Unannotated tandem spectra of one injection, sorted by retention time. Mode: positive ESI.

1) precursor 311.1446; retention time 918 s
90.9751 ... 10.8
111.0033 ... 100.0
151.1574 ... 13.7
197.1068 ... 11.0
204.8172 ... 8.0
237.1112 ... 98.9
243.0911 ... 33.1
251.1477 ... 40.4
252.9121 ... 84.0
261.8530 ... 27.4
279.1585 ... 90.9
279.2259 ... 5.4
282.0407 ... 22.6
293.1075 ... 49.0

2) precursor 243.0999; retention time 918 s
106.9510 ... 14.6
109.9910 ... 20.6
118.9332 ... 53.4
138.9818 ... 72.4
166.9425 ... 36.5
180.0203 ... 37.4
180.0612 ... 5.1
185.0742 ... 100.0
185.1153 ... 2.8
196.9150 ... 40.0
196.9425 ... 10.5

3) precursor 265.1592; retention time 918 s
85.9961 ... 33.0
86.0207 ... 2.9
123.0392 ... 44.9
156.8877 ... 39.7
164.9850 ... 75.3
165.0174 ... 8.2
177.0541 ... 100.0
177.1068 ... 3.1
206.1348 ... 15.9
207.9504 ... 3.5
209.0506 ... 17.3
227.1074 ... 17.4

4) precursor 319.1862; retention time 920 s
87.0439 ... 67.9
95.0503 ... 52.2
97.1063 ... 32.3
123.0112 ... 16.2
159.0653 ... 100.0
163.0691 ... 25.4
163.1109 ... 20.1
166.0470 ... 27.7
211.1252 ... 42.1
212.0334 ... 44.2
225.8135 ... 54.8
225.8306 ... 22.0
276.1535 ... 74.1
319.1823 ... 47.1

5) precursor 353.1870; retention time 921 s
83.0478 ... 62.9
90.9763 ... 63.7
123.0400 ... 82.6
140.0423 ... 78.4
151.0733 ... 83.8
158.9591 ... 48.9
175.1080 ... 53.5
241.1073 ... 84.2
244.1135 ... 77.1
261.1422 ... 100.0
285.1045 ... 55.8
294.2063 ... 42.8
295.1544 ... 55.6
353.1869 ... 48.7

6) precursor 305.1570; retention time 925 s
69.0670 ... 10.6
86.0593 ... 34.0
107.0470 ... 4.2
120.0426 ... 26.3
178.8655 ... 30.3
178.9018 ... 3.5
211.1478 ... 8.6
233.1109 ... 4.5
235.0933 ... 15.3
236.9990 ... 21.6
244.2309 ... 20.0
273.1432 ... 29.1
289.1430 ... 5.8
305.1559 ... 100.0

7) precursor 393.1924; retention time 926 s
74.0298 ... 74.2
81.0697 ... 50.4
132.9846 ... 48.9
174.0681 ... 32.3
209.0695 ... 100.0
212.9238 ... 73.1
282.9727 ... 36.4
321.1207 ... 42.2
331.1458 ... 75.6
334.2005 ... 67.4
337.1920 ... 44.5
361.1949 ... 88.1
363.2079 ... 31.4
377.2349 ... 30.2

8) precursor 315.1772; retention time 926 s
82.9440 ... 73.6
84.9571 ... 29.6
85.9951 ... 100.0
169.0511 ... 42.6
182.0473 ... 29.6
194.8872 ... 14.2
197.1864 ... 34.3
212.9879 ... 29.2
213.0024 ... 18.6
232.8840 ... 23.1
255.0538 ... 5.2
272.1859 ... 33.0
301.7796 ... 14.0
310.2163 ... 58.2

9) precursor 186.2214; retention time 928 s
70.9574 ... 24.0
71.0450 ... 38.5
71.0713 ... 41.8
74.0962 ... 60.4
100.9521 ... 9.7
102.0879 ... 3.5
102.1331 ... 12.9
130.1574 ... 43.3
186.2198 ... 100.0

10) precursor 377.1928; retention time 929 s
83.0471 ... 18.9
87.0419 ... 12.2
89.0579 ... 34.6
108.0530 ... 28.2
164.9185 ... 16.9
222.1132 ... 14.7
251.9999 ... 27.5
277.1407 ... 10.7
279.8333 ... 13.7
291.1548 ... 17.9
335.1805 ... 14.2
342.1696 ... 16.6
347.2173 ... 11.8
377.1904 ... 100.0

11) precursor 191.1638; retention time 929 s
67.9343 ... 100.0
67.9826 ... 4.6
80.0096 ... 11.1
83.0476 ... 53.0
84.9578 ... 56.4
104.9571 ... 82.8
105.0014 ... 5.0
107.9602 ... 53.7
107.9884 ... 3.5
108.0209 ... 17.2

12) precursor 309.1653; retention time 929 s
60.0806 ... 66.9
68.9953 ... 39.7
101.0577 ... 46.7
133.0474 ... 73.6
133.0679 ... 17.2
134.9992 ... 100.0
142.9400 ... 50.5
184.1682 ... 46.2
192.9158 ... 49.2
222.9113 ... 31.1
239.9779 ... 66.6
250.9051 ... 45.2
293.1107 ... 39.1
293.1701 ... 49.4

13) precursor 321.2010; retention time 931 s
113.0592 ... 75.8
130.1189 ... 41.9
164.9879 ... 25.6
166.0951 ... 26.8
188.8961 ... 33.3
195.0840 ... 100.0
205.0827 ... 22.7
235.1293 ... 20.5
247.1236 ... 23.9
251.1206 ... 52.8
278.0981 ... 36.8
282.0616 ... 43.9
304.8473 ... 43.5
321.2014 ... 60.1

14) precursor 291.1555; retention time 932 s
69.0709 ... 87.6
69.0918 ... 7.6
102.0898 ... 54.4
140.0129 ... 27.0
193.1232 ... 36.7
209.9822 ... 4.9
247.1727 ... 100.0
259.1353 ... 88.2
261.1439 ... 66.5
275.1203 ... 40.2
291.1556 ... 38.3

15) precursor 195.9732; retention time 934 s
92.0581 ... 20.4
93.0535 ... 16.5
95.0150 ... 57.3
95.0827 ... 7.9
101.9320 ... 83.6
118.9315 ... 64.8
119.9431 ... 100.0
120.0775 ... 37.0
133.0661 ... 16.2
133.9973 ... 67.7
136.0652 ... 13.3
179.0773 ... 12.7
194.1551 ... 11.9
195.9720 ... 41.1

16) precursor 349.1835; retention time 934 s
82.9435 ... 32.8
97.0992 ... 16.9
99.0424 ... 10.9
136.9318 ... 19.4
138.0110 ... 36.0
190.0104 ... 27.2
193.1200 ... 21.4
194.0855 ... 12.2
296.2141 ... 11.8
317.1693 ... 23.5
322.1961 ... 10.8
331.1837 ... 13.6
333.1425 ... 12.1
349.1831 ... 100.0

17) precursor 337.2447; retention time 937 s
84.9588 ... 86.9
102.9697 ... 15.6
107.0866 ... 18.6
126.0524 ... 47.3
127.0543 ... 14.1
195.9728 ... 11.7
205.0321 ... 15.2
212.2002 ... 100.0
233.1488 ... 20.1
234.1815 ... 54.9
235.1841 ... 10.7
252.0324 ... 34.1
279.2410 ... 79.5
298.0390 ... 20.1

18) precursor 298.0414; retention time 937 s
84.9593 ... 100.0
89.0605 ... 6.0
108.0524 ... 4.9
131.0051 ... 3.4
165.8691 ... 5.5
179.0679 ... 4.0
196.0393 ... 3.1
208.1707 ... 5.7
209.9921 ... 7.8
219.1723 ... 4.3
221.0613 ... 5.2
236.0566 ... 3.5
240.1920 ... 4.2
258.0530 ... 5.9

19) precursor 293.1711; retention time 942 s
88.0744 ... 40.5
90.9752 ... 100.0
91.0027 ... 10.0
101.0578 ... 28.9
139.1126 ... 58.6
139.1800 ... 3.6
141.9451 ... 10.5
160.1317 ... 20.0
228.9094 ... 9.3
231.7641 ... 4.7
275.1444 ... 3.7
275.3437 ... 9.2
276.1632 ... 26.8
293.1688 ... 45.4

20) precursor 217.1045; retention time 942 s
78.0435 ... 23.0
80.9456 ... 8.1
82.9435 ... 29.1
100.9474 ... 19.2
100.9766 ... 1.5
149.1159 ... 15.7
156.8872 ... 66.7
156.9391 ... 3.4
162.1226 ... 16.3
185.0723 ... 5.4
212.0361 ... 1.8
217.1050 ... 100.0

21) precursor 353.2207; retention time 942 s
93.0687 ... 75.1
99.0419 ... 26.4
124.0133 ... 52.6
176.8903 ... 35.4
179.1051 ... 49.2
185.0596 ... 23.5
214.9175 ... 24.8
227.1434 ... 35.4
253.9017 ... 34.9
321.1403 ... 37.8
321.1575 ... 36.0
321.2020 ... 100.0
322.2030 ... 29.2
353.2217 ... 44.4

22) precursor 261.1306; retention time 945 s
72.0438 ... 22.9
72.0732 ... 2.3
125.8710 ... 6.6
134.1020 ... 7.9
142.0746 ... 13.8
146.0724 ... 2.1
182.9348 ... 6.4
182.9627 ... 1.5
227.0817 ... 8.2
227.1162 ... 1.2
245.1159 ... 11.9
245.1510 ... 2.2
252.9403 ... 2.9
261.1306 ... 100.0

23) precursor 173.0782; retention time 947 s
70.0641 ... 37.9
97.1134 ... 17.4
97.9659 ... 54.2
100.9293 ... 100.0
100.9731 ... 7.7
102.0913 ... 5.7
110.9840 ... 13.4
146.0837 ... 45.4

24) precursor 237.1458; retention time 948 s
107.0853 ... 100.0
137.0945 ... 31.1
145.9967 ... 10.6
163.0748 ... 73.7
212.0060 ... 83.3
212.0644 ... 5.0

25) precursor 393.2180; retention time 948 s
111.0423 ... 27.4
173.0475 ... 9.3
193.0188 ... 15.4
221.1077 ... 16.7
241.9886 ... 9.0
258.9086 ... 8.3
305.1816 ... 12.8
312.8349 ... 27.1
333.2003 ... 8.2
350.2095 ... 12.3
351.2422 ... 7.3
363.2095 ... 24.0
376.2415 ... 10.0
393.2187 ... 100.0

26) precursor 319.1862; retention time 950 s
64.9764 ... 8.8
83.8690 ... 8.6
109.0998 ... 16.0
129.1160 ... 7.8
135.1151 ... 25.7
137.9613 ... 8.6
217.1316 ... 46.5
280.0350 ... 21.2
289.1701 ... 44.7
302.1800 ... 23.7
303.1550 ... 40.3
303.2791 ... 6.2
304.2214 ... 27.4
319.1861 ... 100.0

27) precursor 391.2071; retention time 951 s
145.0201 ... 15.6
189.1747 ... 15.1
194.9197 ... 21.1
207.1966 ... 10.9
208.9283 ... 8.3
249.7203 ... 8.4
280.9216 ... 9.7
282.1390 ... 17.2
291.0917 ... 18.5
293.1363 ... 21.9
322.2214 ... 14.2
348.1748 ... 11.1
374.1939 ... 14.2
391.2084 ... 100.0

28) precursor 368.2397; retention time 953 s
101.0611 ... 8.8
115.0752 ... 16.4
123.0391 ... 8.1
207.0371 ... 17.7
215.1433 ... 17.2
234.1171 ... 11.4
255.1191 ... 10.1
265.1439 ... 9.3
284.8762 ... 7.4
309.2039 ... 12.6
334.2249 ... 9.6
349.9350 ... 25.8
352.1423 ... 12.2
368.2386 ... 100.0

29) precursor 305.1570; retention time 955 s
88.0733 ... 3.6
90.9758 ... 9.7
93.0686 ... 9.9
119.0886 ... 6.6
140.1131 ... 1.5
229.9985 ... 4.6
230.0183 ... 1.2
231.1297 ... 4.7
231.1541 ... 1.2
233.1889 ... 15.4
233.2654 ... 0.8
250.0939 ... 2.2
261.0733 ... 4.3
305.1593 ... 100.0

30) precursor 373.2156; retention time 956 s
61.0381 ... 16.9
90.9771 ... 34.1
144.0972 ... 28.5
172.8817 ... 36.2
178.0462 ... 10.0
178.0963 ... 8.6
183.0695 ... 45.8
237.0782 ... 21.8
275.1503 ... 10.9
290.3440 ... 14.9
300.2586 ... 5.1
303.8506 ... 6.9
310.8165 ... 22.0
373.2156 ... 100.0

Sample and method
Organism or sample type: Homo sapiens
Instrument: 6540 Q-TOF LC/MS
Study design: Human MAIT cells from healthy donors were stimulated for 16 h with cytokines (IL-12/IL-18), anti-CD3/CD28 antibodies or both, and compared with unstimulated cells. The study asks how TCR-dependent and TCR-independent stimulation change the intracellular metabolome.
Material: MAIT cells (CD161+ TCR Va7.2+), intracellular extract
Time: 16 h
Treatment: IL-12/IL-18 cytokines
Title: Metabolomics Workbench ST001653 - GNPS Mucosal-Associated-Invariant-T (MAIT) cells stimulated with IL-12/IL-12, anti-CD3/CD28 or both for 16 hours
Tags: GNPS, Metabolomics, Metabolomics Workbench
